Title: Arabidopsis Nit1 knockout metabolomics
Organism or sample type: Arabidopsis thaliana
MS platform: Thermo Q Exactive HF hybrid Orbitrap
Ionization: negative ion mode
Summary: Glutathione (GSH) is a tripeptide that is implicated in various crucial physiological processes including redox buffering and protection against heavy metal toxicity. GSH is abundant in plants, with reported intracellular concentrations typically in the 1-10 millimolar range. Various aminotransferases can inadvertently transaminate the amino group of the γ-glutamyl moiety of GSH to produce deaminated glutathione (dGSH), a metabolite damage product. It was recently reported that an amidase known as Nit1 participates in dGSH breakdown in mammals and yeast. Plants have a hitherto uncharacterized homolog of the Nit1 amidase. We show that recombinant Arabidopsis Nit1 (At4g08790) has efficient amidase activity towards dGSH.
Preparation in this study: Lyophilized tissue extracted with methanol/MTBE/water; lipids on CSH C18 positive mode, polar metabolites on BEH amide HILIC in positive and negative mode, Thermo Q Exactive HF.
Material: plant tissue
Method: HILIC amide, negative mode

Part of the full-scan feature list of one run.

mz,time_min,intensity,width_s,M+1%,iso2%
145.013,6.59,8.1e5,7,-,-
471.151,6.59,6.7e5,5,-,-
185.031,6.59,4.8e5,6,-,-
563.178,6.59,4.8e5,2,-,-
273.075,6.59,4.7e5,3,-,-
227.056,6.59,4.2e5,6,-,-
135.894,6.59,4.2e5,8,-,-
226.931,6.59,3.1e5,4,-,-
236.929,6.59,2.8e5,4,-,-
349.187,6.59,2.6e5,2,-,-
112.987,6.60,1.4e6,6,5,-
92.927,6.60,1.4e6,2,-,-
136.891,6.60,1.1e6,9,-,-
427.161,6.60,1.1e6,5,23,-
183.015,6.60,5.7e5,5,-,-
196.045,6.60,5.0e5,5,-,-
226.012,6.60,4.5e5,6,-,-
156.846,6.60,3.4e5,5,-,-
341.114,6.60,3.3e5,4,-,-
154.849,6.60,3.3e5,5,-,-
250.094,6.60,3.2e5,3,-,-
188.092,6.60,2.5e5,7,-,-
252.074,6.60,2.5e5,2,-,-
220.028,6.61,8.7e5,2,-,-
163.024,6.61,5.1e5,5,-,-
139.998,6.61,3.4e5,3,-,-
80.974,6.61,7.9e5,4,-,-
70.945,6.61,6.7e5,4,-,-
72.942,6.61,5.7e5,4,-,-
215.033,6.61,3.7e5,6,-,-
82.971,6.61,3.6e5,4,-,-
367.094,6.62,1.4e6,3,21,-
195.052,6.62,7.6e5,5,-,-
373.081,6.62,7.6e5,3,17,21
96.968,6.62,6.7e5,4,-,-
147.029,6.62,5.3e5,7,-,-
87.008,6.62,4.8e5,6,-,-
100.003,6.62,4.4e5,5,-,-
179.107,6.62,4.2e5,5,-,-
325.093,6.62,2.6e5,5,-,-
